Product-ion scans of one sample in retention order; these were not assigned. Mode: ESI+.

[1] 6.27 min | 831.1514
102.055 = 0.350
111.059 = 0.057
113.046 = 0.052
117.076 = 0.098
124.065 = 0.470
131.054 = 0.088
133.070 = 1.000
134.074 = 0.063
146.076 = 0.264
155.080 = 0.213
159.081 = 0.061
168.086 = 0.157
175.074 = 0.072
177.090 = 0.568
178.093 = 0.051
190.097 = 0.056
199.101 = 0.086
219.094 = 0.035
221.111 = 0.151
265.133 = 0.032

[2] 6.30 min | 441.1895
89.057 = 0.123
102.049 = 0.506
111.054 = 0.183
124.058 = 0.326
133.061 = 1.000
134.066 = 0.259
135.875 = 0.102
138.003 = 0.128
139.026 = 0.131
144.992 = 0.096
146.011 = 0.097
146.069 = 0.209
147.009 = 0.162
152.033 = 0.141
155.077 = 0.099
161.031 = 0.136
161.089 = 0.156
165.059 = 0.094
168.074 = 0.104
174.038 = 0.100
175.065 = 0.175
177.080 = 0.549
177.109 = 0.115
195.042 = 0.092
196.048 = 0.104
204.972 = 0.088
204.992 = 0.117
218.057 = 0.096
241.053 = 0.086
251.039 = 0.107
270.071 = 0.102
278.056 = 0.104
283.124 = 0.094
287.090 = 0.100
340.089 = 0.110
380.125 = 0.096

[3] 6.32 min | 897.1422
102.051 = 0.320
113.040 = 0.052
115.056 = 0.031
117.072 = 0.080
124.060 = 0.407
131.048 = 0.067
133.064 = 1.000
134.067 = 0.075
144.053 = 0.039
146.069 = 0.287
155.073 = 0.178
159.074 = 0.042
166.062 = 0.046
168.079 = 0.104
175.067 = 0.090
177.083 = 0.542
178.086 = 0.048
190.088 = 0.048
199.092 = 0.071
219.086 = 0.036
221.101 = 0.135
265.121 = 0.044

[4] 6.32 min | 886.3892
102.051 = 0.371
113.041 = 0.050
117.071 = 0.068
124.060 = 0.370
131.048 = 0.088
133.064 = 1.000
134.067 = 0.059
144.052 = 0.048
146.069 = 0.299
155.072 = 0.211
159.075 = 0.042
166.062 = 0.032
168.079 = 0.119
175.066 = 0.089
177.082 = 0.531
178.085 = 0.052
190.088 = 0.067
199.091 = 0.099
219.085 = 0.040
221.101 = 0.146
265.119 = 0.037

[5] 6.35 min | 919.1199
102.047 = 0.314
113.037 = 0.042
115.052 = 0.036
117.068 = 0.082
124.056 = 0.341
131.044 = 0.071
133.059 = 1.000
134.063 = 0.046
144.047 = 0.045
146.064 = 0.261
155.068 = 0.200
159.070 = 0.042
161.085 = 0.041
166.056 = 0.064
168.073 = 0.111
175.061 = 0.094
177.077 = 0.674
178.079 = 0.046
188.066 = 0.038
190.082 = 0.067
199.085 = 0.108
219.078 = 0.045
221.094 = 0.156
265.111 = 0.052
309.127 = 0.032

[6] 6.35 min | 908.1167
102.047 = 0.313
113.037 = 0.050
115.053 = 0.031
117.068 = 0.071
124.056 = 0.403
131.044 = 0.076
133.059 = 1.000
134.063 = 0.049
144.048 = 0.042
146.064 = 0.317
155.068 = 0.214
159.070 = 0.042
166.056 = 0.039
168.073 = 0.136
175.061 = 0.101
177.076 = 0.624
178.080 = 0.048
188.064 = 0.031
190.082 = 0.043
199.084 = 0.111
212.090 = 0.033
219.078 = 0.039
221.093 = 0.235
243.102 = 0.039
265.110 = 0.068
309.130 = 0.046

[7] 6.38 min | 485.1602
102.039 = 0.518
113.025 = 0.051
115.042 = 0.075
117.057 = 0.076
120.045 = 0.055
124.046 = 0.342
131.033 = 0.117
133.048 = 1.000
134.051 = 0.106
137.025 = 0.057
137.993 = 0.093
139.011 = 0.054
144.036 = 0.064
146.053 = 0.315
146.996 = 0.117
152.017 = 0.087
155.056 = 0.226
159.996 = 0.076
161.021 = 0.062
166.043 = 0.056
168.056 = 0.063
174.023 = 0.083
175.047 = 0.065
177.062 = 0.582
188.991 = 0.078
196.029 = 0.060
218.038 = 0.050
221.073 = 0.092
233.003 = 0.090
240.048 = 0.051
251.009 = 0.087
277.018 = 0.056
278.029 = 0.050
381.019 = 0.058
437.110 = 0.060
481.128 = 0.067

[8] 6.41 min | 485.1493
89.033 = 0.071
102.037 = 0.801
111.039 = 0.064
113.006 = 0.056
115.037 = 0.121
124.042 = 0.543
133.045 = 1.000
134.048 = 0.091
137.020 = 0.086
137.993 = 0.091
146.051 = 0.063
146.992 = 0.097
151.009 = 0.057
151.053 = 0.056
152.019 = 0.060
155.052 = 0.211
159.053 = 0.088
160.997 = 0.056
165.048 = 0.060
166.042 = 0.087
168.054 = 0.119
172.994 = 0.060
174.021 = 0.356
177.059 = 0.435
182.003 = 0.083
188.043 = 0.156
196.029 = 0.121
221.070 = 0.142
232.999 = 0.062
271.046 = 0.057
277.010 = 0.110
359.079 = 0.061
365.044 = 0.056
393.085 = 0.059
416.076 = 0.060
459.136 = 0.068

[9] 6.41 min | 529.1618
102.036 = 0.291
111.038 = 0.318
117.057 = 0.279
122.986 = 0.133
124.044 = 0.216
129.991 = 0.135
131.021 = 0.135
132.061 = 0.143
133.045 = 1.000
137.019 = 0.127
139.007 = 0.189
144.033 = 0.133
146.056 = 0.150
147.013 = 0.164
147.996 = 0.150
152.015 = 0.129
157.970 = 0.129
166.036 = 0.146
168.056 = 0.247
174.023 = 0.131
177.058 = 0.619
182.015 = 0.127
196.026 = 0.233
204.012 = 0.152
212.064 = 0.141
218.033 = 0.224
221.076 = 0.141
259.061 = 0.127
362.999 = 0.129
389.060 = 0.177
393.092 = 0.156
409.752 = 0.154
448.114 = 0.141
481.121 = 0.152

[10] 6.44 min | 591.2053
102.041 = 0.486
111.044 = 0.030
124.049 = 0.444
131.034 = 0.044
133.052 = 1.000
134.054 = 0.059
137.996 = 0.033
144.039 = 0.096
146.056 = 0.257
155.058 = 0.145
159.061 = 0.030
166.047 = 0.068
168.063 = 0.069
175.049 = 0.056
177.066 = 0.507
178.069 = 0.051
188.054 = 0.033
190.070 = 0.031
221.081 = 0.083
393.106 = 0.033
481.135 = 0.040
525.149 = 0.036

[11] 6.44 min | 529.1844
102.041 = 0.520
117.061 = 0.098
124.048 = 0.543
131.026 = 0.195
133.052 = 1.000
137.028 = 0.110
137.996 = 0.190
139.014 = 0.120
144.041 = 0.243
146.033 = 0.143
146.056 = 0.372
146.999 = 0.147
152.021 = 0.146
155.058 = 0.095
159.056 = 0.094
160.005 = 0.109
166.047 = 0.157
168.062 = 0.194
174.027 = 0.289
175.041 = 0.157
177.066 = 0.642
182.009 = 0.130
190.070 = 0.141
196.033 = 0.184
207.003 = 0.102
218.041 = 0.161
221.080 = 0.143
226.024 = 0.079
233.011 = 0.094
277.024 = 0.078
284.064 = 0.077
393.107 = 0.081
437.119 = 0.127
463.128 = 0.084
481.138 = 0.097
525.141 = 0.093

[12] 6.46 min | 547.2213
102.047 = 0.552
111.053 = 0.103
123.021 = 0.111
124.055 = 0.480
130.017 = 0.119
133.058 = 1.000
134.063 = 0.141
137.037 = 0.199
138.004 = 0.109
139.025 = 0.100
144.050 = 0.123
146.062 = 0.353
147.010 = 0.104
151.026 = 0.136
152.028 = 0.384
155.066 = 0.181
160.011 = 0.134
166.053 = 0.217
168.073 = 0.109
174.036 = 0.257
177.076 = 0.805
182.025 = 0.119
188.067 = 0.149
190.084 = 0.187
195.048 = 0.134
196.045 = 0.109
199.083 = 0.158
204.026 = 0.107
210.074 = 0.099
218.053 = 0.099
233.022 = 0.107
262.075 = 0.104
277.043 = 0.139
284.077 = 0.109
437.142 = 0.194
481.163 = 0.163

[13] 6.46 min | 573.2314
89.043 = 0.032
102.047 = 0.612
111.050 = 0.054
113.036 = 0.071
115.050 = 0.053
117.067 = 0.043
124.055 = 0.571
131.043 = 0.065
133.059 = 1.000
134.063 = 0.071
138.004 = 0.044
144.048 = 0.066
146.064 = 0.317
151.028 = 0.039
152.028 = 0.041
155.068 = 0.151
159.068 = 0.044
160.013 = 0.037
166.056 = 0.073
168.072 = 0.087
174.038 = 0.041
175.060 = 0.053
177.076 = 0.593
178.081 = 0.046
190.082 = 0.037
199.086 = 0.039
212.090 = 0.040
219.076 = 0.031
221.094 = 0.118
233.020 = 0.033
265.110 = 0.040
327.137 = 0.031
393.129 = 0.051
437.149 = 0.039
569.200 = 0.041

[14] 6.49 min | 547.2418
102.051 = 0.511
124.060 = 0.420
131.040 = 0.044
133.064 = 1.000
134.067 = 0.071
137.040 = 0.078
138.009 = 0.126
139.027 = 0.067
144.052 = 0.175
146.070 = 0.370
147.013 = 0.104
152.034 = 0.112
155.073 = 0.126
159.077 = 0.096
160.019 = 0.140
161.037 = 0.060
166.061 = 0.149
168.079 = 0.081
174.043 = 0.160
177.083 = 0.504
182.030 = 0.048
187.049 = 0.045
188.072 = 0.070
189.011 = 0.049
190.087 = 0.067
196.052 = 0.086
221.102 = 0.151
227.068 = 0.047
233.032 = 0.086
251.037 = 0.061
393.145 = 0.110
437.161 = 0.053
438.165 = 0.066
481.185 = 0.075
513.197 = 0.052
525.201 = 0.053

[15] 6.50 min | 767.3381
102.051 = 0.343
110.054 = 0.359
120.060 = 0.288
129.080 = 0.814
131.045 = 0.244
132.080 = 0.280
133.063 = 1.000
136.054 = 0.450
144.053 = 0.355
146.032 = 0.172
146.074 = 0.191
147.089 = 0.207
159.067 = 0.188
160.020 = 0.315
166.064 = 0.477
175.067 = 0.212
177.082 = 0.754
178.086 = 0.292
186.099 = 0.187
188.072 = 0.368
209.073 = 0.178
226.049 = 0.196
226.078 = 0.279
231.083 = 0.179
232.092 = 0.250
233.032 = 0.403
235.754 = 0.224
243.076 = 0.195
243.094 = 0.171
254.103 = 0.219
262.081 = 0.243
277.047 = 0.295
284.098 = 0.214
306.096 = 0.176
331.115 = 0.223
440.184 = 0.182

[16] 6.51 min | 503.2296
102.051 = 1.000
124.061 = 0.406
125.005 = 0.238
131.041 = 0.257
133.067 = 0.967
138.010 = 0.271
139.031 = 0.238
144.054 = 0.399
144.995 = 0.222
146.069 = 0.486
147.016 = 0.465
152.034 = 0.276
160.018 = 0.295
161.040 = 0.283
163.005 = 0.224
168.083 = 0.269
174.047 = 0.443
177.084 = 0.370
178.089 = 0.208
182.031 = 0.380
187.053 = 0.241
189.015 = 0.241
192.070 = 0.217
193.079 = 0.321
218.064 = 0.304
218.998 = 0.226
221.104 = 0.252
225.029 = 0.231
233.031 = 0.351
243.083 = 0.262
262.091 = 0.325
287.108 = 0.304
321.078 = 0.210
393.150 = 0.278
437.161 = 0.252
481.191 = 0.231

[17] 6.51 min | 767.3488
102.052 = 0.177
110.054 = 0.275
120.061 = 0.297
124.062 = 0.252
129.083 = 0.385
132.082 = 0.234
133.066 = 1.000
136.056 = 0.340
138.010 = 0.164
144.055 = 0.745
146.071 = 0.240
159.069 = 0.175
166.065 = 0.509
168.079 = 0.233
175.066 = 0.150
177.084 = 0.702
178.090 = 0.155
188.075 = 0.507
196.055 = 0.140
199.072 = 0.147
207.081 = 0.154
210.086 = 0.250
221.103 = 0.271
232.094 = 0.221
233.035 = 0.277
240.102 = 0.151
254.103 = 0.292
262.083 = 0.197
265.128 = 0.152
284.102 = 0.166
331.123 = 0.143
375.134 = 0.157
419.157 = 0.165
437.165 = 0.156
507.203 = 0.164
557.208 = 0.142

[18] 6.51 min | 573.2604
102.053 = 0.307
117.073 = 0.116
124.061 = 0.438
131.040 = 0.154
133.066 = 1.000
137.040 = 0.226
138.012 = 0.140
139.030 = 0.071
144.054 = 0.468
146.071 = 0.347
147.016 = 0.104
151.036 = 0.071
152.037 = 0.129
155.075 = 0.083
159.078 = 0.106
160.021 = 0.081
166.065 = 0.160
168.080 = 0.157
174.046 = 0.191
177.085 = 0.610
178.088 = 0.085
182.031 = 0.086
188.072 = 0.114
196.057 = 0.155
210.085 = 0.123
218.065 = 0.116
221.105 = 0.178
233.033 = 0.164
262.085 = 0.096
381.145 = 0.080
383.139 = 0.102
393.148 = 0.094
437.170 = 0.077
481.185 = 0.095
525.209 = 0.183
569.223 = 0.105

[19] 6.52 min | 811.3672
102.053 = 0.166
110.054 = 0.363
117.075 = 0.166
120.062 = 0.476
124.064 = 0.215
129.083 = 1.000
130.046 = 0.330
130.083 = 0.205
133.067 = 0.619
136.055 = 0.698
141.079 = 0.161
143.096 = 0.281
144.054 = 0.230
146.070 = 0.253
155.073 = 0.182
159.068 = 0.204
160.070 = 0.165
166.064 = 0.253
177.085 = 0.272
183.123 = 0.205
186.096 = 0.170
188.070 = 0.200
195.080 = 0.220
197.096 = 0.190
200.107 = 0.209
201.091 = 0.373
214.089 = 0.157
215.105 = 0.165
226.082 = 0.250
227.085 = 0.205
232.090 = 0.160
249.057 = 0.160
254.109 = 0.160
472.180 = 0.219
530.174 = 0.162
800.312 = 0.191

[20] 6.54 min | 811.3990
102.044 = 0.122
110.059 = 0.320
111.063 = 0.168
120.068 = 0.188
129.088 = 1.000
133.071 = 0.328
136.060 = 0.484
144.061 = 0.275
150.047 = 0.138
155.064 = 0.121
159.074 = 0.468
173.111 = 0.183
177.090 = 0.167
183.129 = 0.182
185.068 = 0.160
185.106 = 0.128
188.079 = 0.160
192.085 = 0.153
201.109 = 0.126
202.060 = 0.172
212.110 = 0.119
213.068 = 0.134
215.116 = 0.165
217.103 = 0.120
223.082 = 0.221
231.098 = 0.182
241.054 = 0.152
242.123 = 0.165
244.065 = 0.127
251.071 = 0.138
316.107 = 0.124
316.136 = 0.144
327.136 = 0.125
358.134 = 0.139
394.168 = 0.135
629.247 = 0.139

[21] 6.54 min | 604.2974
102.057 = 0.316
117.079 = 0.116
124.066 = 0.580
129.091 = 0.107
131.054 = 0.315
133.071 = 1.000
134.074 = 0.137
138.018 = 0.151
139.037 = 0.133
144.061 = 0.277
146.077 = 0.388
155.081 = 0.157
160.027 = 0.105
166.071 = 0.357
168.089 = 0.167
174.052 = 0.257
175.075 = 0.117
177.092 = 0.838
178.097 = 0.140
182.036 = 0.239
188.083 = 0.146
189.027 = 0.203
204.048 = 0.105
207.031 = 0.144
221.112 = 0.300
233.044 = 0.127
240.085 = 0.172
251.052 = 0.137
254.119 = 0.116
284.100 = 0.115
309.157 = 0.119
350.140 = 0.110
375.154 = 0.109
393.168 = 0.109
525.224 = 0.113
526.231 = 0.106

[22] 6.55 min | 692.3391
102.056 = 0.461
110.059 = 0.372
115.063 = 0.198
117.078 = 0.177
120.066 = 0.277
124.066 = 0.616
129.089 = 0.540
133.072 = 0.760
136.062 = 0.396
138.020 = 0.216
143.066 = 0.180
144.062 = 0.350
145.001 = 0.242
146.077 = 0.368
159.070 = 0.178
166.072 = 0.524
168.087 = 0.256
175.067 = 0.278
177.091 = 1.000
188.079 = 0.338
190.102 = 0.189
207.090 = 0.178
210.092 = 0.261
221.112 = 0.260
224.071 = 0.219
226.089 = 0.194
232.099 = 0.266
233.042 = 0.293
240.108 = 0.318
254.106 = 0.174
254.125 = 0.218
262.097 = 0.199
277.062 = 0.207
284.103 = 0.183
507.222 = 0.206
621.954 = 0.224

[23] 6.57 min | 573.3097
102.062 = 0.438
115.069 = 0.112
124.073 = 0.578
131.062 = 0.053
133.077 = 1.000
134.081 = 0.073
138.025 = 0.066
139.046 = 0.064
144.068 = 0.153
146.062 = 0.101
146.083 = 0.195
155.089 = 0.154
159.093 = 0.058
166.080 = 0.129
168.096 = 0.152
174.060 = 0.050
177.102 = 0.684
178.105 = 0.070
190.107 = 0.113
196.070 = 0.065
210.105 = 0.052
221.123 = 0.116
232.116 = 0.057
233.052 = 0.085
249.107 = 0.065
252.071 = 0.050
262.114 = 0.073
283.160 = 0.071
290.042 = 0.050
321.103 = 0.064
349.167 = 0.052
375.180 = 0.054
482.221 = 0.056
491.230 = 0.059
515.232 = 0.057
569.277 = 0.086

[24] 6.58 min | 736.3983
101.065 = 0.158
102.061 = 0.322
110.063 = 0.254
113.053 = 0.168
115.070 = 0.272
120.074 = 0.508
124.072 = 0.285
129.095 = 0.666
133.078 = 1.000
136.068 = 0.346
139.041 = 0.155
144.067 = 0.364
145.086 = 0.151
146.085 = 0.336
157.125 = 0.226
159.081 = 0.159
166.078 = 0.191
173.117 = 0.155
175.083 = 0.151
177.100 = 0.543
183.104 = 0.144
186.077 = 0.154
187.056 = 0.148
187.130 = 0.171
188.092 = 0.165
199.092 = 0.151
201.108 = 0.257
210.105 = 0.235
213.141 = 0.167
215.127 = 0.174
221.126 = 0.324
249.101 = 0.198
283.115 = 0.145
387.194 = 0.197
394.148 = 0.159
427.178 = 0.156

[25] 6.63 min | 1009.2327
102.052 = 0.118
120.078 = 1.000
129.099 = 0.548
159.075 = 0.126
173.125 = 0.143
187.069 = 0.117
201.118 = 0.135
215.136 = 0.141
216.093 = 0.291
233.055 = 0.124
242.144 = 0.217
243.127 = 0.128
259.101 = 0.318
277.114 = 0.163
286.134 = 0.123
287.094 = 0.134
356.138 = 0.141
403.153 = 0.132
469.219 = 0.138
477.234 = 0.150
630.403 = 0.130
716.428 = 0.320
716.934 = 0.248
717.432 = 0.141
773.474 = 0.146
823.493 = 0.423
823.997 = 0.246
824.498 = 0.174
840.373 = 0.307
841.378 = 0.116
889.012 = 0.215
889.515 = 0.143
890.013 = 0.121
939.533 = 0.149
953.453 = 0.139
997.060 = 0.144

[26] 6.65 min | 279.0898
90.938 = 0.081
91.050 = 0.053
93.068 = 0.070
97.930 = 0.079
109.066 = 0.060
119.089 = 0.066
131.066 = 0.050
142.079 = 0.076
142.985 = 0.071
144.082 = 0.059
150.022 = 0.053
152.916 = 0.055
154.074 = 0.068
154.983 = 0.051
155.080 = 0.063
162.853 = 0.066
164.927 = 0.070
173.049 = 0.172
174.059 = 0.074
174.096 = 0.047
176.974 = 0.078
183.031 = 0.065
185.064 = 0.088
189.085 = 0.083
198.000 = 0.049
201.044 = 1.000
202.050 = 0.120
203.084 = 0.050
205.012 = 0.074
205.097 = 0.064
205.901 = 0.047
219.056 = 0.323
220.065 = 0.053
236.978 = 0.057
254.751 = 0.052
279.093 = 0.572

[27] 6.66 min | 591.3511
102.067 = 1.000
111.071 = 0.224
122.064 = 0.128
124.079 = 0.589
133.085 = 0.479
139.051 = 0.140
144.077 = 0.167
146.093 = 0.230
155.096 = 0.185
158.037 = 0.123
166.087 = 0.169
168.105 = 0.216
174.072 = 0.209
177.112 = 0.682
180.102 = 0.402
188.106 = 0.131
190.118 = 0.164
193.017 = 0.124
211.090 = 0.126
218.098 = 0.136
221.062 = 0.126
221.139 = 0.266
231.125 = 0.133
233.067 = 0.119
277.821 = 0.161
299.135 = 0.130
301.154 = 0.565
302.157 = 0.124
303.167 = 0.135
341.676 = 0.119
356.209 = 0.185
412.317 = 0.121
419.242 = 0.126
427.715 = 0.126
471.248 = 0.176
535.292 = 0.147

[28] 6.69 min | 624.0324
393.970 = 0.032
477.988 = 0.042
540.005 = 0.110
558.017 = 0.036
622.030 = 1.000

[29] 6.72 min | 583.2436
102.065 = 0.087
124.077 = 0.034
133.084 = 0.171
144.079 = 0.055
152.054 = 0.043
164.063 = 0.035
177.108 = 0.094
178.112 = 0.035
190.119 = 0.035
221.132 = 0.061
240.124 = 0.033
241.133 = 0.047
242.032 = 0.033
254.132 = 0.041
261.134 = 0.035
269.129 = 0.045
279.108 = 0.047
283.175 = 0.048
285.116 = 0.069
286.122 = 0.032
297.117 = 1.000
298.119 = 0.238
299.131 = 0.167
300.139 = 0.037
425.204 = 0.034
447.173 = 0.036
448.173 = 0.037
451.203 = 0.037
455.380 = 0.032
475.981 = 0.038
523.231 = 0.052
524.225 = 0.033
558.008 = 0.074
565.232 = 0.035
566.226 = 0.035
583.243 = 0.635

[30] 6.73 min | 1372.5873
110.069 = 0.420
120.079 = 0.848
129.099 = 1.000
132.098 = 0.374
136.074 = 0.836
143.117 = 0.457
152.056 = 0.387
159.090 = 0.565
169.093 = 0.370
183.145 = 0.464
190.124 = 0.333
191.113 = 0.443
212.096 = 0.347
212.141 = 0.308
226.114 = 0.312
226.157 = 0.511
229.094 = 0.287
233.126 = 0.326
244.123 = 0.331
284.118 = 0.757
298.173 = 0.428
369.203 = 0.328
385.080 = 0.316
429.193 = 0.316
628.334 = 0.449
677.601 = 0.297
685.344 = 0.322
730.633 = 0.285
753.338 = 0.285
812.431 = 0.349
812.745 = 0.337
874.780 = 0.391
875.097 = 0.374
912.474 = 0.303
912.803 = 0.343
974.826 = 0.318

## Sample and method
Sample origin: Homo sapiens
Acquired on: maXis
Material: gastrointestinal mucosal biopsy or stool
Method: aqueous extract, maXis
Study: Human dataset
Keywords: Human, Gastrointestinal tract
Repository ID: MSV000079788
